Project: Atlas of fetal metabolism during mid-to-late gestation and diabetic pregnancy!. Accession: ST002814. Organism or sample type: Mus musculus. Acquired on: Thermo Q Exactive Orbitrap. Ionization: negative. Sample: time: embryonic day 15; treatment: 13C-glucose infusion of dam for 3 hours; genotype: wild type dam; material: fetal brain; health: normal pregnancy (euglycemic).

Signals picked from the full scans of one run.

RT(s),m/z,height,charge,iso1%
1067,342.872,2.7e4,-,-
1067,316.892,2.4e4,-,-
1067,260.923,2.3e4,-,-
1067,332.872,1.4e4,-,-
1067,356.000,1.3e4,-,-
1071,312.010,5.5e4,-,-
1071,224.914,4.2e4,-,-
1071,264.907,3.5e4,-,-
1071,184.985,2.5e4,-,-
1071,460.841,2.3e4,-,-
1071,146.964,2.3e4,-,-
1071,482.823,2.2e4,-,-
1074,328.878,5.9e4,-,-
1074,312.901,4.5e4,-,-
1074,377.981,3.9e4,-,-
1074,300.916,3.5e4,-,-
1074,352.893,3.5e4,-,-
1074,448.835,3.0e4,-,-
1074,426.853,2.5e4,-,-
1074,288.886,2.5e4,-,-
1074,335.881,2.2e4,-,-
1074,286.921,1.7e4,-,-
1077,266.928,1.0e5,-,-
1077,394.849,5.4e4,-,-
1077,250.919,4.1e4,-,-
1077,418.864,3.4e4,-,-
1077,434.841,3.1e4,-,-
1077,368.867,3.0e4,-,-
1077,378.872,2.9e4,-,-
1077,370.871,2.9e4,-,-
1077,318.887,2.8e4,-,-
1077,388.864,2.8e4,-,-
1077,421.849,2.8e4,-,-
1077,474.829,2.5e4,-,-
1077,500.812,2.4e4,-,-
1077,239.928,2.3e4,-,-
1077,330.879,2.0e4,-,-
1077,417.974,1.9e4,-,-
1077,184.930,1.9e4,-,-
1077,238.912,1.5e4,-,-
1077,483.945,1.4e4,-,-
1077,532.818,1.3e4,-,-
1077,454.837,1.3e4,-,-
1081,372.892,7.9e4,-,-
1081,356.884,6.9e4,-,-
1081,438.863,6.5e4,-,-
1081,291.894,6.2e4,-,-
1081,332.900,6.1e4,-,-
1081,303.901,5.8e4,-,-
1081,344.876,5.7e4,-,-
1081,311.890,4.3e4,-,-
1081,101.979,3.6e4,-,-
1081,306.921,3.6e4,-,-
1081,470.835,3.1e4,-,-
1081,330.895,3.0e4,-,-
1081,371.869,3.0e4,-,-
1081,283.905,2.9e4,-,-
1081,391.866,2.9e4,-,-
1081,338.884,2.8e4,-,-
1081,424.851,2.3e4,-,-
1081,258.908,2.3e4,-,-
1081,436.843,2.2e4,-,-
1081,432.856,2.1e4,-,-
1081,320.902,1.9e4,-,-
1081,589.909,1.6e4,-,-
1081,95.004,1.5e4,-,-
1084,366.884,6.7e4,-,-
1084,336.887,6.2e4,-,-
1084,409.866,6.1e4,-,-
1084,373.883,6.1e4,-,-
1084,364.871,5.9e4,-,-
1084,417.855,5.2e4,-,-
1084,450.840,5.1e4,-,-
1084,397.858,4.9e4,-,-
1084,478.856,4.1e4,-,-
1084,389.869,4.0e4,-,-
1084,523.817,3.6e4,-,-
1084,609.787,3.6e4,-,-
1084,503.822,3.3e4,-,-
1084,576.799,2.7e4,-,-
1084,184.951,2.5e4,-,-
1084,513.819,2.4e4,-,-
1084,292.908,2.2e4,-,-
1084,331.892,1.5e4,-,-
1087,484.848,1.3e5,-,-
1087,182.935,1.1e5,-,-
1087,538.818,6.3e4,-,-
1087,505.832,6.3e4,-,-
1087,495.833,5.0e4,-,-
1087,419.865,4.5e4,-,-
1087,515.829,4.5e4,-,-
1087,452.851,4.3e4,-,-
1087,333.897,4.0e4,-,-
1087,556.803,4.0e4,-,-
1087,462.847,4.0e4,-,-
1087,386.879,4.0e4,-,-
1087,346.886,3.8e4,-,-
1087,399.869,3.8e4,-,-
1087,548.814,3.6e4,-,-
1087,384.874,3.1e4,-,-
1087,182.945,2.9e4,-,-
1087,682.763,2.9e4,-,-
1087,855.721,2.4e4,-,-
1087,313.901,2.4e4,-,-
1087,439.861,2.2e4,-,-
1087,122.960,2.2e4,-,-
1087,661.774,2.0e4,-,-
1087,768.732,1.9e4,-,-
1087,714.754,1.7e4,-,-
1087,588.792,1.4e4,-,-
1091,546.822,1.8e5,-,-
1091,100.972,1.3e5,-,-
1091,401.368,1.0e5,-,-
1091,453.848,8.5e4,-,-
1091,601.802,8.5e4,-,-
1091,348.386,7.8e4,2,66
1091,314.899,7.4e4,-,-
1091,908.703,7.1e4,-,-
1091,760.747,5.0e4,-,-
1091,749.758,4.7e4,-,-
1091,652.788,4.4e4,-,-
1091,666.277,4.1e4,2,66
1091,866.712,3.8e4,-,-
1091,719.260,3.7e4,2,98
1091,591.801,3.6e4,-,-
1091,100.969,3.5e4,-,-
1091,643.794,3.3e4,-,-
1091,558.814,3.2e4,-,-
1091,485.836,3.2e4,-,-
1091,590.813,3.2e4,-,-
1091,560.314,3.1e4,-,-
1091,568.810,3.1e4,-,-
1091,472.847,3.0e4,-,-
1091,664.778,2.8e4,-,-
1091,697.765,2.7e4,-,-
1091,735.747,2.6e4,-,-
1091,611.797,2.5e4,-,-
1091,708.267,2.4e4,-,-
1091,800.726,2.3e4,-,-
1091,184.953,2.2e4,-,-
1091,841.711,2.2e4,-,-
1091,578.811,2.1e4,-,-
1091,91.637,2.1e4,-,-
1091,769.768,2.0e4,-,-
1091,919.692,1.9e4,-,-
1094,579.807,2.2e5,1,13
1094,685.770,1.9e5,1,16
1094,632.788,1.5e5,-,-
1094,654.784,1.4e5,-,-
1094,100.957,1.1e5,-,-
1094,182.955,8.6e4,-,-
1094,378.884,8.6e4,-,-
1094,707.766,8.4e4,-,-
1094,526.825,7.1e4,-,-
1094,368.382,6.9e4,2,73
1094,802.737,6.5e4,-,-
1094,897.701,6.4e4,-,-
1094,696.773,6.1e4,-,-
1094,789.401,6.1e4,-,-
1094,683.437,6.0e4,-,-
1094,877.703,5.9e4,-,-
1094,122.929,5.7e4,-,-
1094,754.080,5.0e4,-,-
1094,613.295,5.0e4,2,114
1094,983.667,4.9e4,-,-
1094,143.031,4.5e4,-,-
1094,732.089,4.4e4,-,-
1094,813.727,4.1e4,-,-
1094,950.685,3.4e4,-,-
1094,838.054,3.3e4,-,-
1094,655.286,3.2e4,-,-
1094,115.000,2.9e4,-,-
1094,188.869,2.4e4,-,-
1094,359.890,2.1e4,-,-
1094,717.760,1.9e4,-,-
1094,825.224,1.8e4,-,-
1094,185.153,1.4e4,-,-
1098,771.740,1.6e5,1,23
1098,738.754,1.3e5,1,25
1098,122.980,1.1e5,-,-
1098,791.736,9.1e4,-,-
1098,100.987,8.8e4,-,-
1098,147.961,6.4e4,-,-
1098,122.961,6.1e4,-,-
1098,124.000,6.1e4,-,-
1098,844.720,6.0e4,-,-
1098,82.973,5.9e4,-,-
1098,356.902,5.1e4,-,-
1098,122.970,5.1e4,-,-
1098,188.966,4.9e4,-,-
1098,100.993,4.7e4,-,-
1098,100.978,4.5e4,-,-
1098,767.411,4.0e4,-,-
1098,343.895,4.0e4,-,-
1098,644.782,3.9e4,-,-
1098,184.994,3.8e4,-,-
1098,188.929,3.7e4,-,-
1098,184.987,3.7e4,-,-
1098,183.024,3.6e4,-,-
1098,873.374,3.6e4,-,-
1098,188.947,3.5e4,-,-
1098,580.309,3.4e4,2,83
1098,166.979,3.3e4,-,-
1098,84.989,3.3e4,-,-
1098,228.968,3.2e4,-,-
1098,440.884,3.2e4,-,-
1098,758.749,3.1e4,-,-
1098,182.979,3.0e4,-,-
1098,140.995,2.9e4,-,-
1098,228.957,2.9e4,-,-
1098,293.919,2.5e4,-,-
1098,739.257,2.5e4,2,135
1098,122.947,2.3e4,-,-
1098,150.961,2.2e4,-,-
1098,789.733,2.2e4,-,-
1098,970.676,2.1e4,-,-
1098,184.899,2.1e4,-,-
1098,770.741,1.8e4,-,-
1098,449.859,1.8e4,-,-
1098,200.002,1.8e4,-,-
1101,96.987,2.0e5,-,-
1101,200.956,1.7e5,-,-
1101,100.000,1.5e5,-,-
1101,134.984,1.5e5,-,-
1101,277.924,1.2e5,-,-
1101,182.938,1.0e5,-,-
1101,237.931,7.8e4,-,-
1101,268.923,7.2e4,-,-
1101,187.954,6.5e4,-,-
1101,178.974,5.8e4,-,-
1101,246.941,4.3e4,-,-
1101,165.972,4.2e4,-,-
1101,253.926,3.8e4,-,-
1101,402.870,3.4e4,-,-
1101,81.989,3.1e4,-,-
1101,715.751,3.0e4,-,-
1101,821.715,2.9e4,-,-
1101,164.977,2.6e4,-,-
1101,250.939,2.3e4,-,-
1101,99.005,2.2e4,-,-
1101,905.689,2.2e4,-,-
1101,399.882,2.0e4,-,-
1101,694.758,2.0e4,-,-
1105,620.781,1.1e5,-,-
1105,673.762,9.8e4,-,-
1105,726.745,7.9e4,1,19
1105,946.659,7.8e4,-,-
1105,567.799,6.9e4,-,-
1105,160.963,6.4e4,-,-
1105,640.776,6.3e4,-,-
1105,587.794,6.1e4,-,-
1105,746.742,5.6e4,-,-
1105,662.770,5.6e4,-,-
1105,779.727,5.1e4,-,-
1105,100.998,3.8e4,-,-
1105,99.041,3.1e4,-,-
1105,799.725,3.0e4,-,-
1105,188.909,3.0e4,-,-
1105,295.404,2.9e4,-,-
1105,184.953,2.8e4,-,-
1105,144.993,2.5e4,-,-
1105,184.938,2.4e4,-,-
1105,117.054,1.9e4,-,-
1108,355.871,2.2e5,-,-
1108,628.768,2.0e5,-,-
1108,100.995,1.8e5,-,-
1108,375.868,1.7e5,-,-
1108,456.832,1.7e5,-,-
1108,522.804,1.6e5,-,-
1108,840.696,1.5e5,-,-
1108,100.972,1.3e5,-,-
1108,734.732,1.1e5,-,-
1108,100.958,8.3e4,-,-
1108,562.796,7.5e4,-,-
1108,101.012,7.1e4,-,-
1108,500.822,6.7e4,-,-
1108,182.899,5.5e4,-,-
1108,461.835,5.1e4,-,-
1108,924.674,2.6e4,-,-
1108,140.958,2.0e4,-,-
1111,288.895,1.8e5,-,-
1111,472.806,1.0e5,-,-
1111,538.778,9.7e4,-,-
1111,182.987,9.3e4,-,-
1111,246.903,5.5e4,-,-
1111,243.979,3.7e4,-,-
1111,328.887,3.6e4,-,-
1111,372.877,3.1e4,-,-
1111,293.898,3.0e4,-,-
1111,312.874,3.0e4,-,-
1111,185.080,1.8e4,-,-
1115,366.843,2.3e5,-,-
1115,178.933,9.2e4,-,-
1115,187.933,8.5e4,-,-
1115,388.850,5.0e4,-,-
1115,410.832,4.8e4,-,-
1115,328.848,4.6e4,-,-
1115,282.902,3.2e4,-,-
1118,448.788,2.2e5,-,-
1118,464.762,2.1e5,-,-
1118,382.816,1.8e5,-,-
1118,222.922,1.0e5,-,-
1118,183.028,8.8e4,-,-
1118,564.718,7.9e4,-,-
1118,426.806,6.7e4,-,-
1118,466.759,6.3e4,-,-
1118,269.879,3.5e4,-,-
1118,220.145,1.6e4,-,-
1122,304.868,2.2e5,-,-
1122,182.991,1.0e5,-,-
1122,344.822,8.9e4,-,-
1122,244.931,7.3e4,-,-
1122,116.939,4.6e4,-,-
1122,602.673,4.3e4,-,-
1122,163.935,3.5e4,-,-
1122,360.835,3.4e4,-,-
1122,306.866,3.3e4,-,-
1122,444.778,3.1e4,-,-
1122,184.989,2.7e4,-,-
1122,702.629,2.5e4,-,-
1125,480.735,1.3e5,-,-
1125,404.824,1.1e5,-,-
1125,116.943,1.0e5,-,-
1125,160.971,9.5e4,-,-
1125,442.780,9.3e4,-,-
1125,72.975,8.8e4,-,-
1125,202.939,7.9e4,-,-
1125,482.733,6.5e4,-,-
1125,138.957,5.4e4,-,-
1125,542.735,4.4e4,-,-
1125,504.780,4.2e4,-,-
1125,642.691,3.7e4,-,-
1125,220.923,3.4e4,-,-
1125,184.893,3.2e4,-,-
1125,138.897,2.9e4,-,-
1125,139.992,2.8e4,-,-
1125,95.994,2.6e4,-,-
1125,536.701,2.5e4,-,-
1125,604.735,2.0e4,-,-
1129,116.970,2.0e5,-,-
1129,116.955,1.7e5,-,-
1129,398.790,1.5e5,-,-
1129,116.962,1.4e5,-,-
1129,161.956,1.1e5,-,-
1129,262.877,9.5e4,-,-
1129,160.893,8.9e4,-,-
1129,160.941,8.3e4,-,-
1129,72.951,8.2e4,-,-
1129,580.692,7.2e4,-,-
1129,100.963,6.5e4,-,-
1129,198.894,6.2e4,-,-
1129,119.000,6.1e4,-,-
1129,216.929,5.4e4,-,-
1129,116.966,5.2e4,-,-
1129,176.937,4.5e4,-,-
1129,236.764,4.4e4,-,-
1129,198.896,4.3e4,-,-
1129,618.646,4.0e4,-,-
1129,138.896,3.8e4,-,-
1129,680.646,3.6e4,-,-
1129,280.849,3.4e4,-,-
1129,134.924,3.4e4,-,-
1129,718.602,3.2e4,-,-
1129,220.798,3.0e4,-,-
1129,577.687,2.9e4,-,-
1129,508.731,2.9e4,-,-
1129,384.840,2.9e4,-,-
1129,182.903,2.8e4,-,-
1129,138.982,2.7e4,-,-
1129,118.942,2.4e4,-,-
1129,600.700,2.0e4,-,-
1129,682.646,1.8e4,-,-
1132,458.754,2.2e5,-,-
1132,141.972,2.0e5,-,-
1132,474.728,1.8e5,-,-
1132,414.764,1.8e5,-,-
1132,242.894,1.7e5,-,-
1132,496.709,1.7e5,-,-
1132,256.869,1.6e5,-,-
1132,238.896,1.5e5,-,-
1132,240.856,1.5e5,-,-
1132,382.842,1.4e5,-,-
1132,422.796,1.2e5,-,-
1132,520.754,1.2e5,-,-
1132,194.948,1.2e5,-,-
1132,134.968,1.1e5,-,-
1132,72.961,1.1e5,-,-
1132,430.738,1.0e5,-,-
1132,182.936,1.0e5,-,-
1132,558.709,1.0e5,1,29
1132,596.665,9.4e4,-,-
1132,198.873,9.4e4,-,-
1132,156.938,8.2e4,-,-
1132,236.820,7.4e4,-,-
1132,498.708,7.4e4,-,-
1132,198.911,7.3e4,-,-
1132,574.683,6.9e4,-,-
1132,154.893,6.8e4,-,-
1132,460.752,6.7e4,-,-
1132,72.976,6.4e4,-,-
